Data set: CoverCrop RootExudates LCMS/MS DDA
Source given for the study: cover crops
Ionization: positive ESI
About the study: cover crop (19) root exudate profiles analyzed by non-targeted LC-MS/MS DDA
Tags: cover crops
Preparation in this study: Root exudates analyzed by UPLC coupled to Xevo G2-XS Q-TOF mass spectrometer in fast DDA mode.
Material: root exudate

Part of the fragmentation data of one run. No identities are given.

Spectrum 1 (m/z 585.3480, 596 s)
538.3539;100.0%
403.2061;74.5%
362.2038;70.6%
389.2364;64.7%
417.1519;60.8%
455.2892;49.0%
339.1566;47.0%
370.0983;47.0%
505.8188;47.0%
298.9753;43.1%
455.2542;43.1%
485.9592;43.1%
541.3527;43.1%
271.0232;41.2%
549.3341;41.2%
235.1347;39.2%
367.1859;39.2%
372.1727;39.2%

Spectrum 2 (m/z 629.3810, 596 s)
629.3726;100.0%
431.3068;75.3%
315.1043;74.2%
507.2166;59.4%
323.1574;37.1%
570.8628;36.1%
419.2183;32.9%
299.1852;29.7%
374.2301;28.6%
541.3802;27.6%
59.0478;26.5%
300.0591;25.5%
429.0631;25.5%
583.3732;25.5%
319.2336;24.4%
467.3015;24.4%
232.9115;23.3%
323.0836;23.3%

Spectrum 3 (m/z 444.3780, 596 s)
311.2952;100.0%
339.2788;6.3%
444.3728;6.0%
379.0386;4.6%
275.1773;4.4%
275.1990;3.3%
127.0807;3.1%
385.8420;3.1%
404.2131;3.1%

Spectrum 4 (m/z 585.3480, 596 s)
527.0789;100.0%
339.1625;90.7%
355.1412;79.1%
371.1588;74.4%
450.2846;74.4%
259.1682;62.8%
301.1700;62.8%
267.1179;55.8%
343.2332;55.8%
551.2627;55.8%
552.6038;55.8%
250.9523;51.2%
334.1559;51.2%
478.2234;51.2%
81.0723;48.8%
297.2570;48.8%
336.2196;48.8%
358.1472;48.8%

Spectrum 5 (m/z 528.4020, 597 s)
365.1432;100.0%
510.4207;47.4%
365.1551;37.3%
406.1895;25.8%
284.2916;19.3%
511.4267;17.3%
511.4019;15.4%
493.4043;14.9%
483.7948;11.3%
510.4056;11.3%
347.2387;9.9%
492.3900;9.9%
383.1716;9.4%
370.8748;8.5%
487.3047;8.0%
123.0396;7.7%
366.1191;6.6%
324.3211;6.5%

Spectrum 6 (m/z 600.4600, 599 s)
311.3006;100.0%
439.3655;84.3%
210.0872;82.8%
136.0611;64.3%
290.2094;62.8%
478.7801;50.0%
582.4265;50.0%
105.0691;48.6%
402.1791;48.6%
529.9772;47.1%
133.0892;44.3%
570.3264;44.3%
371.1773;42.9%
147.0472;40.0%
440.2083;40.0%
444.2449;38.6%
337.9095;35.7%
463.3024;34.3%

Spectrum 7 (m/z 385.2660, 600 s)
273.0874;100.0%
344.2418;62.5%
304.1672;51.1%
231.0982;42.0%
217.1057;38.6%
345.1293;37.5%
345.2265;30.7%
131.0858;29.5%
324.3327;27.3%
248.1163;25.0%
351.2495;25.0%
237.1169;23.9%
207.1028;22.7%
345.1881;22.7%
378.2284;22.7%
181.0852;21.6%
217.0424;21.6%
263.8620;21.6%

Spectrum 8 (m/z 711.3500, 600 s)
711.3579;100.0%
590.3668;9.2%
339.1636;6.9%
380.2303;6.2%
430.2372;5.6%
578.6982;5.4%
212.0757;4.9%
443.3419;4.7%
651.4388;4.7%
463.1413;4.5%
527.9481;4.5%
655.3065;4.5%
671.3727;4.5%
709.4583;4.5%
461.2194;4.3%
508.2029;4.3%
575.3710;4.3%
599.3212;4.3%

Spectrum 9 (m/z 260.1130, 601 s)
245.1201;100.0%
246.1465;35.0%
136.9416;22.7%
231.1203;22.7%
176.1389;11.9%
143.0774;11.3%
96.0434;10.8%
91.0553;10.3%
205.1113;10.3%
242.1028;9.8%
246.1273;9.8%
81.0692;9.3%
190.0742;9.3%
202.1059;9.3%

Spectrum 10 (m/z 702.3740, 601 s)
227.2073;100.0%
227.1967;82.9%
133.0884;12.2%
563.7982;11.4%
661.3546;10.4%
403.1262;10.0%
662.4001;10.0%
369.1496;8.6%
387.1282;8.6%
432.2709;8.6%
292.0946;8.3%
686.4640;8.3%
306.2379;7.9%
392.1687;7.6%
406.8150;7.6%
89.0643;7.3%
225.1814;7.3%
404.8903;7.3%

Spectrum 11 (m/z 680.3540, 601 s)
371.1814;100.0%
559.4199;87.2%
475.2202;84.6%
519.4100;74.4%
107.0749;71.8%
383.2638;71.8%
105.0726;69.2%
388.2372;61.5%
644.6292;61.5%
644.3875;56.4%
184.0644;53.8%
387.1342;53.8%
322.2486;51.3%
355.4351;51.3%
371.1315;51.3%
453.2030;51.3%
662.4011;51.3%
663.3788;51.3%

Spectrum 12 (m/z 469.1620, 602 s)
371.1632;100.0%
383.1111;60.4%
235.0995;28.5%
199.0802;20.9%
384.1273;18.7%
173.1441;18.0%
149.0301;14.4%
149.0201;13.6%
90.0664;9.6%
217.0786;9.3%
309.1382;7.4%
150.0266;7.0%
411.2981;7.0%
344.1975;6.7%
384.0821;6.5%
380.3000;6.0%
133.0597;5.8%
259.1264;5.8%

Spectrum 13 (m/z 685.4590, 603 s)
227.1995;100.0%
133.0847;16.0%
631.1270;10.0%
371.1670;9.5%
371.1566;8.1%
343.1909;7.7%
372.1653;7.4%
622.4224;6.7%
685.4637;6.7%
370.1790;5.1%
452.1239;5.1%
611.8375;4.9%
369.1732;4.7%
581.6794;4.7%
360.2853;4.6%
430.8574;4.4%
626.7744;4.4%
621.3120;3.7%

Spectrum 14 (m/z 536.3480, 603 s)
184.0769;100.0%
414.1641;29.9%
104.1042;15.8%
518.3662;11.4%
104.1114;11.3%
497.2599;7.0%
185.0859;6.7%
97.1065;5.3%
183.1570;5.0%
406.7074;5.0%
454.1204;4.7%
536.3429;4.2%
86.1051;4.1%
161.0199;3.9%
455.1381;3.9%
86.0974;3.8%
249.1975;3.8%
324.3001;3.8%

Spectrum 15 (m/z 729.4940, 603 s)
227.2068;100.0%
227.1958;57.0%
537.8623;21.1%
228.2037;17.1%
428.3367;12.1%
133.0865;7.4%
437.2025;7.2%
177.1215;6.2%
547.3330;6.0%
649.3866;5.6%
688.4202;5.6%
656.3709;5.4%
113.0611;5.2%
205.1452;5.2%
261.0727;4.8%
619.7933;4.8%
707.4399;4.8%
89.0634;4.4%

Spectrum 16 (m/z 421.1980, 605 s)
341.2711;100.0%
213.1631;13.1%
339.1789;10.0%
146.9857;9.4%
217.0638;8.7%
342.2625;8.1%
236.1615;6.5%
381.2420;6.5%
107.9697;6.3%
112.1153;6.1%
337.6817;6.1%
151.1254;5.5%
363.2521;5.5%
195.1576;5.2%
375.3013;5.2%
380.2163;5.2%
339.9658;4.8%
219.0609;4.6%

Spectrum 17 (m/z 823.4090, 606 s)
823.4124;100.0%
538.2185;5.7%
629.6479;2.4%
699.2291;2.3%
769.2890;2.3%
411.2061;2.1%
583.2411;2.0%
684.3656;2.0%
797.1591;2.0%
741.1555;1.9%
757.3470;1.9%
652.9229;1.8%
673.9283;1.8%
536.4612;1.7%
525.3350;1.6%
533.2588;1.6%
804.4257;1.6%
362.1646;1.6%

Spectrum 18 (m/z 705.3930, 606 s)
185.1273;100.0%
384.2747;28.9%
700.3691;24.0%
389.1671;23.1%
450.2860;22.3%
603.0450;21.5%
399.2115;20.7%
483.0576;20.7%
590.2874;20.7%
381.1957;19.8%
391.2713;19.8%
639.0716;19.8%
663.4034;19.0%
300.2679;18.2%
314.1895;18.2%
338.1950;16.5%
519.1144;16.5%
606.6794;16.5%

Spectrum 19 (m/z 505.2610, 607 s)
424.1468;100.0%
383.1213;79.1%
383.1076;45.4%
353.2169;39.3%
381.1050;25.9%
279.1226;21.7%
202.9331;20.5%
311.0222;20.2%
383.1374;19.9%
505.2670;14.2%
325.0457;12.0%
271.1487;11.4%
123.0366;11.0%
265.1004;10.4%
173.1409;9.8%
324.3402;9.2%
207.1833;8.9%
323.1972;8.9%

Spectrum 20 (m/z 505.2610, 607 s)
383.1187;100.0%
424.1446;46.4%
340.2060;19.2%
381.1296;18.7%
153.1003;18.3%
424.1656;17.8%
381.1014;16.1%
325.0353;16.0%
324.3351;14.3%
505.2641;10.0%
341.0696;7.5%
218.0584;7.2%
349.1948;7.0%
423.1063;7.0%
365.1548;6.8%
341.0839;6.6%
167.0387;6.5%
311.0335;6.1%

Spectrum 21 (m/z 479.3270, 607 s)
186.0372;100.0%
439.2543;42.9%
371.1574;35.2%
351.1466;31.3%
403.8825;31.3%
452.9637;28.6%
371.1724;27.7%
352.1811;21.4%
237.1676;18.8%
127.0694;17.9%
137.0536;17.9%
165.1667;17.9%
198.1510;17.9%
219.1003;17.9%
386.3897;17.9%
470.1988;17.9%
322.2132;17.0%
393.2103;17.0%

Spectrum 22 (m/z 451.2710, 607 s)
371.1621;100.0%
408.2137;25.2%
263.1806;23.5%
307.1002;17.9%
429.1586;17.3%
361.3289;13.8%
283.2096;13.2%
411.2684;12.6%
389.3666;11.7%
410.2819;11.4%
335.2159;8.2%
187.1569;7.3%
192.1518;7.3%
365.2109;7.3%
451.2762;7.3%
369.1042;7.0%
371.1833;7.0%
351.1882;6.8%

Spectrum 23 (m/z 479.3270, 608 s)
371.1682;100.0%
380.4088;38.1%
439.2186;34.4%
281.1244;32.5%
371.1848;31.4%
318.1593;27.9%
320.2971;26.9%
411.1976;26.9%
351.1668;25.1%
405.2601;25.1%
407.2910;25.1%
211.1893;24.2%
438.3170;24.2%
262.1497;23.2%
445.0081;23.2%
339.1645;22.3%
432.1886;22.3%
349.1715;21.4%

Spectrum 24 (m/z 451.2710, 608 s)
371.1625;100.0%
434.4490;15.9%
411.2127;11.0%
408.2143;9.3%
402.2538;9.1%
253.1978;8.6%
371.1918;7.6%
420.2198;7.0%
311.1597;6.5%
307.8911;6.3%
191.0998;6.1%
359.3067;6.1%
89.0590;5.6%
411.1723;5.6%
224.9561;5.1%
109.1053;4.9%
257.0681;4.9%
353.1475;4.4%

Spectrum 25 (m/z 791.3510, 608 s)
791.3550;100.0%
357.1220;4.2%
169.1291;3.7%
699.9039;3.4%
133.0862;3.0%
768.8146;3.0%
747.1425;2.9%
429.1182;2.6%
593.2280;2.6%
774.5764;2.5%
538.7756;2.4%
610.4034;2.4%
709.3410;2.4%
734.3792;2.4%
277.1419;2.2%
447.6878;2.2%
457.1223;2.2%
533.0997;2.2%

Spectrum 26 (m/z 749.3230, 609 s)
749.3306;100.0%
604.7200;3.5%
540.0846;3.0%
631.1736;2.8%
705.4792;2.6%
709.3606;2.3%
89.0599;2.2%
401.1860;2.2%
481.3036;2.1%
565.3395;2.1%
645.4058;2.0%
665.3297;2.0%
264.1394;1.9%

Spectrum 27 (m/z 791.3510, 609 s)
791.3593;100.0%
407.4709;8.6%
671.2176;4.5%
140.0675;4.1%
777.9553;3.9%
745.8289;2.9%
517.9752;2.8%
713.4304;2.8%
768.4352;2.4%
746.0627;2.3%
481.3184;2.1%
551.7933;2.1%
409.9343;1.9%
622.2377;1.8%
214.1258;1.7%
709.1066;1.7%
401.1532;1.7%
611.3941;1.7%

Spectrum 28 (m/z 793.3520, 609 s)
793.3550;100.0%
756.4256;4.8%
401.2729;2.1%
743.4079;1.9%
465.0804;1.6%
542.3535;1.5%
685.2432;1.5%
638.3287;1.4%
205.0507;1.4%
752.9654;1.2%
782.2125;1.2%
382.1656;1.1%
451.9316;1.1%
512.9954;1.1%
702.6962;1.1%
752.9962;1.1%

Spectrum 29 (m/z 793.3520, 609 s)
793.3585;100.0%
563.7802;5.4%
561.2925;5.1%
82.0907;5.0%
449.2093;4.3%
680.0854;3.1%
531.4232;2.9%
601.1220;2.5%
602.2330;2.5%
749.4523;2.5%
753.4064;2.5%
729.9010;2.3%
629.9706;2.1%
466.4066;2.0%
753.3618;2.0%
93.0739;1.9%
427.2371;1.9%
562.0109;1.9%

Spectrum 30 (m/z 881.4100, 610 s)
881.4122;100.0%
634.2311;3.0%
621.2701;2.0%
727.8433;1.9%
730.5088;1.8%
824.4868;1.7%
449.0957;1.6%
551.2546;1.6%
823.2021;1.6%
864.4481;1.6%
373.0401;1.6%
505.0767;1.6%
639.2984;1.6%
759.1312;1.6%
840.8582;1.6%
870.1251;1.6%
549.1881;1.5%
677.9706;1.5%

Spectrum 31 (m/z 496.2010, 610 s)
371.1603;100.0%
455.3161;43.2%
307.2809;39.6%
133.0954;38.7%
324.2128;38.7%
478.3161;28.8%
208.0952;24.3%
355.2292;24.3%
266.1514;23.4%
195.1082;22.5%
388.1452;21.6%
335.2029;18.9%
275.8929;18.0%
371.2435;18.0%
438.1369;18.0%
455.2776;18.0%
461.3519;18.0%
175.0817;17.1%

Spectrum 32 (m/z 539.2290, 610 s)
177.1195;100.0%
255.2161;67.8%
493.0335;45.2%
482.2104;43.6%
499.3392;43.6%
267.7085;42.0%
358.1658;42.0%
355.2466;40.3%
184.0730;38.7%
321.1330;38.7%
440.1877;38.7%
458.1094;38.7%
510.5675;35.5%
145.1059;33.9%
275.1259;33.9%
479.3080;33.9%
149.1005;32.3%
169.1376;32.3%

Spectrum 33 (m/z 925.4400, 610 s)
455.1718;100.0%
581.7877;100.0%
850.7487;86.2%
864.1035;86.2%
822.9219;79.3%
890.0782;75.9%
565.3271;62.1%
841.4572;62.1%
865.7618;62.1%
870.2709;62.1%

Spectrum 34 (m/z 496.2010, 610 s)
474.6954;100.0%
371.1536;92.8%
299.8215;83.9%
368.9231;76.8%
455.2657;71.4%
136.0796;66.0%
227.0217;51.8%
409.2044;51.8%
158.0632;46.4%
440.6605;46.4%
232.2220;44.6%
453.2041;41.0%
455.3205;37.5%
487.3865;37.5%
204.0894;35.7%
369.2010;35.7%
399.2712;35.7%
413.8230;35.7%

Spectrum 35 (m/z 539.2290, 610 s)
439.8035;100.0%
267.2752;95.2%
377.1533;88.1%
325.1129;80.9%
112.1154;73.8%
494.3221;69.0%
284.9375;66.7%
343.2265;64.3%
371.1641;64.3%
501.3155;64.3%
371.1755;57.1%
227.0539;52.4%
441.2169;52.4%
455.3028;50.0%
103.9524;47.6%
452.9389;47.6%
224.1472;45.2%
479.2636;45.2%

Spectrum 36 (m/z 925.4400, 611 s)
757.0663;100.0%
560.2576;79.1%
676.2522;62.8%
897.4617;58.2%
918.4888;51.2%
762.3947;44.2%
897.1562;43.0%
679.1031;32.6%
347.2085;30.2%
359.2024;25.6%
625.8566;24.4%
696.0886;23.3%
591.3062;22.1%
730.4095;22.1%
568.3894;20.9%
572.2657;20.9%
714.3287;20.9%
865.1722;20.9%

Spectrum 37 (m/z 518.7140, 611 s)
329.2087;100.0%
396.9551;89.7%
392.3217;79.5%
436.9706;74.4%
477.3528;74.4%
153.0824;71.8%
437.2328;66.7%
281.0446;64.1%
442.8218;64.1%
439.1716;61.5%
233.2246;59.0%
133.9804;56.4%
248.1711;56.4%
253.9945;56.4%
450.8145;53.9%
287.1497;51.3%
338.2496;51.3%
371.2581;51.3%

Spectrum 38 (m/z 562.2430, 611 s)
521.2719;100.0%
533.8533;60.4%
233.1365;51.7%
260.8142;40.7%
95.0144;34.1%
281.1789;34.1%
480.4247;33.0%
233.9219;29.7%
298.9425;28.6%
377.2854;28.6%
315.2280;26.4%
131.0759;25.3%
363.2110;25.3%
295.1170;24.2%
445.2363;24.2%
465.2488;24.2%
183.1175;23.1%
297.9305;23.1%

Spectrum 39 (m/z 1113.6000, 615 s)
1113.5958;100.0%
1018.1961;9.4%
1029.8750;8.7%
1108.2603;7.7%
625.1533;7.4%
875.0574;6.1%
948.9683;5.9%
956.3461;5.9%
872.9322;5.1%
968.8132;4.9%
146.0497;4.6%
967.5867;4.6%
1024.7963;4.6%

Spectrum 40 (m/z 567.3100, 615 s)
513.1151;100.0%
371.1712;95.8%
531.2964;75.8%
341.2050;72.7%
444.8121;69.7%
506.2838;66.6%
507.6566;66.6%
424.6568;63.6%
144.9792;60.6%
154.0772;60.6%
259.1747;60.6%
363.1859;60.6%
549.3384;60.6%
365.2725;57.6%
371.1577;57.6%
398.9760;57.6%
427.3090;57.6%
482.3004;57.6%

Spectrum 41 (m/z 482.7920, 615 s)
133.0913;100.0%
441.2823;41.0%
248.2218;37.2%
350.0827;32.0%
380.1825;28.2%
443.0902;28.2%
333.1458;26.9%
164.9238;25.6%
185.1865;25.6%
285.0981;25.6%
187.0281;24.4%
313.1609;23.1%
321.2381;23.1%
322.1483;23.1%
365.0405;23.1%
441.3438;23.1%

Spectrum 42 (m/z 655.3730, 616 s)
655.3802;100.0%
137.0428;11.0%
528.2307;9.0%
485.1280;6.4%
387.1457;6.2%
407.4108;5.6%
307.1915;5.4%
498.3552;5.0%
569.3030;4.4%
595.3735;4.4%
265.1179;4.2%
411.2957;4.2%
593.2745;4.2%
241.2206;4.0%
321.2509;4.0%
417.1359;4.0%
547.8390;4.0%
179.1497;3.8%

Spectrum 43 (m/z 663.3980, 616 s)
663.4012;100.0%
208.0744;18.7%
579.1070;16.3%
501.3471;11.6%
582.9591;11.0%
524.9211;10.4%
467.2538;9.2%
577.4186;8.3%
470.0506;7.4%
513.3265;7.4%
538.1431;7.4%
564.0472;6.5%
582.4359;6.5%
468.1932;6.2%
179.1162;5.9%
199.1141;5.9%
558.9825;5.9%
565.4504;5.9%

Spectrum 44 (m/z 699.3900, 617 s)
372.2540;100.0%
447.9936;53.2%
184.0733;51.6%
492.2283;51.6%
554.7957;51.6%
512.0811;45.3%
463.2643;43.8%
655.3878;43.8%
461.0955;42.2%
518.7581;42.2%
534.8085;42.2%
660.0280;42.2%
652.5897;40.6%
374.1159;37.5%
623.9678;36.0%
542.9907;34.4%
371.1635;31.2%
493.3310;29.7%

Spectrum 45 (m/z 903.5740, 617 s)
903.5754;100.0%
692.9124;17.9%
687.3584;17.3%
320.2414;11.1%
788.2679;10.8%
816.9172;8.5%
270.0223;8.2%
828.1807;8.2%
781.8407;6.7%
289.1762;6.4%
801.9521;6.4%
838.8123;6.4%
887.1385;6.4%
171.1015;6.1%
626.7996;5.9%
816.2885;5.9%
860.3591;5.9%
860.5647;5.9%

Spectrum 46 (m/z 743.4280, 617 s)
743.4326;100.0%
597.3091;13.8%
535.1332;10.4%
566.6425;9.4%
481.1644;7.0%
581.1046;7.0%
485.2682;6.8%
505.1461;6.5%
570.3643;6.5%
703.3408;6.3%
333.0887;6.0%
661.3572;5.7%
647.3799;5.2%
699.1865;5.2%
312.8689;5.0%
662.9571;5.0%
150.1028;4.7%
526.0467;4.7%

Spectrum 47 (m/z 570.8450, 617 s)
508.7958;100.0%
160.0798;90.2%
219.1360;85.3%
123.9467;63.4%
489.0902;61.0%
535.4290;61.0%
489.2246;58.5%
531.2168;58.5%
167.1090;56.1%
83.0506;51.2%
144.0759;51.2%
121.0644;48.8%
145.1014;48.8%
196.1309;48.8%
418.8008;48.8%
548.3132;48.8%
550.3112;48.8%
372.1438;46.3%

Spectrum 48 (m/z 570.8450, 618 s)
299.0897;100.0%
487.2993;79.1%
341.0399;62.5%
484.1444;62.5%
499.2679;60.4%
548.9860;58.3%
283.9928;50.0%
383.2409;50.0%
531.2253;50.0%
209.0752;43.7%
435.0978;43.7%
530.1011;43.7%
554.3879;43.7%
148.0371;41.6%
373.2189;41.6%
397.2675;41.6%
309.1704;39.6%
365.1552;39.6%

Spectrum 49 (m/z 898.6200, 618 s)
898.6160;100.0%
177.1194;12.8%
133.0904;12.3%
371.1608;10.5%
255.1618;9.1%
291.2488;8.8%
514.1165;8.8%
617.8745;8.8%
662.7546;8.5%
882.6207;8.5%
369.1825;8.2%
838.9203;7.3%
817.0175;7.0%
583.2487;6.7%
299.1880;6.4%
323.1838;6.4%
611.4249;6.1%
381.2298;5.8%

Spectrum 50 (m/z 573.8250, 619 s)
371.1716;100.0%
452.2519;100.0%
485.4101;92.1%
96.0466;78.9%
199.0602;76.3%
473.2498;63.2%
359.2056;60.5%
419.2468;60.5%
532.9690;60.5%
414.2705;57.9%
451.7295;57.9%
534.1877;57.9%
429.1041;55.3%
405.1122;52.6%
484.2953;52.6%
504.5652;52.6%
189.0876;50.0%
515.7382;50.0%

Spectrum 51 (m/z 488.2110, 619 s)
365.1413;100.0%
365.1546;51.9%
366.1548;14.2%
345.1002;9.0%
449.2565;6.7%
161.0210;6.3%
351.2281;6.3%
366.1634;6.1%
212.1647;5.8%
248.2411;5.6%
311.2565;5.4%
332.1551;5.4%
205.1924;5.2%
196.9231;5.0%
436.2292;5.0%
445.2147;5.0%
488.2128;4.8%
253.1098;4.4%

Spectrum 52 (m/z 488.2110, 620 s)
365.1484;100.0%
366.1494;25.9%
365.1340;17.8%
365.1704;8.5%
231.0559;7.1%
447.1976;6.0%
373.1602;5.3%
379.2939;5.0%
149.0282;4.7%
187.0463;4.7%
372.1602;4.7%
371.1687;4.2%
448.3540;4.2%
403.0650;3.5%
216.1078;3.3%
369.8101;3.3%
447.1661;3.3%
447.2544;3.3%

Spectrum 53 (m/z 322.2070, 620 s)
148.0847;100.0%
94.0690;77.1%
304.2718;58.3%
80.0592;54.2%
280.2669;50.0%
139.1079;43.7%
142.0740;43.7%
200.1882;43.7%
207.1391;43.7%
273.2535;43.7%
151.1471;41.7%
305.1436;41.7%
85.0287;39.6%
136.0323;39.6%
279.1632;39.6%
81.0681;37.5%
112.9925;37.5%
131.0844;37.5%

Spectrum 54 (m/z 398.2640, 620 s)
121.1041;100.0%
121.0644;80.6%
224.1519;80.6%
342.1924;77.8%
177.0950;74.1%
149.1031;57.4%
105.0699;54.6%
103.0389;38.9%
149.0956;36.1%
133.0649;35.2%
220.0729;34.3%
381.1936;30.6%
289.1500;28.7%
299.1931;27.8%
151.0804;26.9%
357.1728;25.0%
315.1696;24.1%
316.1589;24.1%

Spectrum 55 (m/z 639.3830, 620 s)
569.9365;100.0%
221.9253;55.2%
554.2081;40.3%
203.0702;38.8%
577.1425;38.8%
267.0190;37.3%
359.0197;34.3%
276.1290;31.3%
557.8618;31.3%
251.1330;29.9%
383.0201;29.9%
489.8584;29.9%
517.9324;29.9%
551.1386;29.9%
593.4122;29.9%

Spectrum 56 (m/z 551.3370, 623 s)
507.2489;100.0%
373.2260;55.2%
469.1018;55.2%
193.1160;53.8%
147.1101;47.8%
465.0501;46.3%
495.0832;34.3%
522.7779;34.3%
269.1071;31.3%
306.8867;31.3%
337.2213;31.3%
455.2593;31.3%
199.1141;29.9%
201.1277;29.9%
327.9240;29.9%
411.6782;29.9%
437.2122;29.9%
478.4239;29.9%

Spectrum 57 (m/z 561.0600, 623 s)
402.1773;100.0%
321.0175;55.2%
387.1596;46.3%
536.2783;38.8%
538.7709;38.8%
316.1673;37.3%
239.1421;34.3%
503.3050;32.8%
357.1805;31.3%
387.1266;31.3%
438.1761;31.3%
333.1898;29.9%
487.3318;29.9%
519.2123;29.9%
107.9678;26.9%
242.9103;26.9%
271.0517;26.9%
273.1014;26.9%

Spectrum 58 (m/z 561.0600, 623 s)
501.3234;100.0%
477.2729;60.3%
425.2379;52.9%
473.2889;42.6%
503.7740;42.6%
445.2519;41.2%
442.2667;38.2%
407.1880;36.8%
496.4496;36.8%
521.2563;35.3%
269.1117;33.8%
403.0978;33.8%
183.1499;30.9%
453.1487;30.9%
251.9475;29.4%
133.1012;27.9%
189.0538;27.9%
256.8156;26.5%

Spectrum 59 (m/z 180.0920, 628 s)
98.9621;100.0%
57.9375;12.1%
152.0631;6.9%
57.9300;4.6%
137.0558;3.6%
133.0922;3.3%

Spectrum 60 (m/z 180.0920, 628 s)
98.9610;100.0%
98.9680;34.1%
57.9359;12.0%
57.9404;5.8%
91.0559;5.0%
165.0719;3.5%
137.0935;3.1%

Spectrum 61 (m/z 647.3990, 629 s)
497.8169;100.0%
383.0115;65.2%
505.0965;53.6%
528.2944;43.5%
497.0602;40.6%
326.6770;39.1%
335.1989;37.7%
527.8043;37.7%
307.1534;36.2%
91.0587;34.8%
577.0383;34.8%
542.2777;33.3%
499.0136;29.0%
607.3406;29.0%
303.0102;27.5%
470.9637;27.5%
633.3776;27.5%

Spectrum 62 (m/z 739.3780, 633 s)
301.1006;100.0%
731.4244;96.8%
721.5612;93.6%
685.8773;90.3%
616.5684;83.8%
597.0327;77.4%
536.9344;74.2%
609.3685;71.0%
529.3853;67.7%
692.2154;67.7%
294.9302;64.5%
538.0847;64.5%
593.2502;64.5%
243.0845;61.3%
278.0226;61.3%
630.8719;61.3%
693.2906;58.1%
711.3497;58.1%

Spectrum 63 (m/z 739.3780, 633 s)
699.3722;100.0%
159.1111;94.9%
584.3839;94.9%
605.5068;94.9%
717.4191;66.6%
387.1860;64.1%
443.2170;64.1%
486.6914;64.1%
700.3893;64.1%
657.8841;61.5%
404.3150;56.4%
652.0673;53.8%
721.4530;53.8%
607.3851;51.3%
657.5389;51.3%
345.0053;48.7%
339.1386;46.2%
371.1483;46.2%

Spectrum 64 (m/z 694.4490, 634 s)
513.8425;100.0%
269.1487;96.1%
591.3399;90.4%
184.0722;48.1%
618.4568;48.1%
416.2667;46.2%
419.8682;44.2%
316.1541;42.3%
516.1807;42.3%
572.9395;42.3%
376.2271;38.5%
398.8799;38.5%
614.0307;38.5%
436.2621;36.5%
559.0221;36.5%
608.9279;36.5%
612.1431;36.5%
274.1595;34.6%

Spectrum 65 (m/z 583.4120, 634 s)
497.3084;100.0%
181.9070;91.8%
169.1984;87.8%
510.9873;79.6%
220.9308;67.4%
431.1883;67.4%
556.3518;65.3%
253.1877;61.2%
371.2313;61.2%
466.0573;61.2%
117.0914;53.1%
329.1966;53.1%
400.6751;53.1%
402.1616;53.1%
301.0750;51.0%
96.9231;49.0%
257.2523;49.0%
283.1812;49.0%

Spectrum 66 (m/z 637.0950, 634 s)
522.4055;100.0%
594.3155;75.5%
402.9744;73.5%
420.9966;71.4%
269.1458;67.4%
396.0175;61.2%
628.9266;59.2%
303.6749;53.1%
274.1593;51.0%
345.9827;49.0%
474.1916;46.9%
102.0674;44.9%
591.1972;44.9%
149.0194;42.8%
416.1493;42.8%
418.3841;42.8%
581.0947;42.8%
615.7966;42.8%

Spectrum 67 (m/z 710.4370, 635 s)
710.4471;100.0%
177.1185;9.0%
644.2404;6.8%
674.4830;5.0%
584.1909;4.8%
286.1538;4.7%
634.3510;3.5%
651.3627;3.4%
544.3583;3.3%
644.3536;3.3%
708.3118;3.3%
543.2725;3.2%
658.4693;3.2%
510.1830;3.0%
204.0873;2.8%
543.1606;2.8%
569.3049;2.6%
611.3640;2.6%

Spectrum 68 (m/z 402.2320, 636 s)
385.4384;100.0%
362.2321;61.0%
307.1156;59.8%
170.1223;51.2%
361.2364;47.6%
385.2984;40.2%
301.2149;36.6%
366.4188;34.2%
374.2977;31.7%
136.9966;30.5%
241.1214;29.3%
248.1976;29.3%
261.1529;29.3%
362.2002;29.3%
178.0538;28.1%
239.1125;28.1%
395.8405;26.8%
171.0230;25.6%

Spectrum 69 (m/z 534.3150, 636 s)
328.9755;100.0%
413.1964;80.5%
383.1026;73.2%
131.0863;68.3%
512.8093;68.3%
206.2061;65.9%
345.0242;65.9%
350.3268;63.4%
411.7968;61.0%
203.0735;58.6%
242.9834;56.1%
325.1762;56.1%
194.9197;53.7%
89.0573;51.3%
488.1939;51.3%
219.1777;48.8%
483.8316;48.8%
518.9759;48.8%

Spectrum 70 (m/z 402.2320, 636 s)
321.3315;100.0%
184.9032;80.4%
233.1210;62.7%
202.8705;54.9%
304.0852;51.0%
67.0561;49.0%
313.1375;49.0%
366.4066;49.0%
361.2462;47.1%
362.1380;47.1%
367.3948;43.1%
131.0859;41.2%
217.0808;41.2%
343.2177;39.2%
367.4145;37.2%
162.0458;35.3%

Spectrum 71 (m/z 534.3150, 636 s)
293.2178;100.0%
494.9947;95.0%
371.1573;68.3%
219.1430;48.3%
489.2064;46.7%
347.1760;45.0%
411.8187;45.0%
461.2468;45.0%
205.1620;36.7%
129.1062;35.0%
138.0962;35.0%
439.8995;33.3%
119.0941;31.7%
469.4849;30.0%
494.3478;30.0%

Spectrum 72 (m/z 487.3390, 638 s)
470.2027;100.0%
148.9188;46.9%
470.1843;38.9%
218.9370;32.1%
148.9311;30.9%
394.2161;27.3%
232.1013;22.6%
297.2838;21.4%
305.1489;17.8%
388.7532;16.0%
453.2880;16.0%
288.0219;14.9%
366.3596;14.9%
385.2578;13.1%
95.0831;11.9%
177.1220;11.9%
314.1059;11.9%
446.2523;11.9%

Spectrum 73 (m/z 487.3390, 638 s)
470.1871;100.0%
148.9351;63.7%
406.2515;60.0%
148.9245;46.7%
362.2399;25.8%
321.3221;23.3%
246.9334;21.7%
341.2316;21.7%
407.2450;21.7%
360.3406;20.8%
407.1770;20.0%
364.9397;18.3%
451.3018;18.3%
264.9614;17.5%
403.2581;17.5%
187.0519;16.7%
190.0504;16.7%
202.9350;16.7%

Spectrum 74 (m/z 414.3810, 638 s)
373.2930;100.0%
142.9422;71.2%
138.0601;67.8%
374.3031;61.0%
85.0607;55.9%
305.2179;55.9%
199.0700;47.5%
337.2567;47.5%
192.0900;44.1%
267.2217;44.1%
277.2139;42.4%
397.2960;40.7%
125.0479;37.3%
169.1232;35.6%
183.0538;35.6%
260.1829;35.6%
115.0370;33.9%
127.0198;33.9%
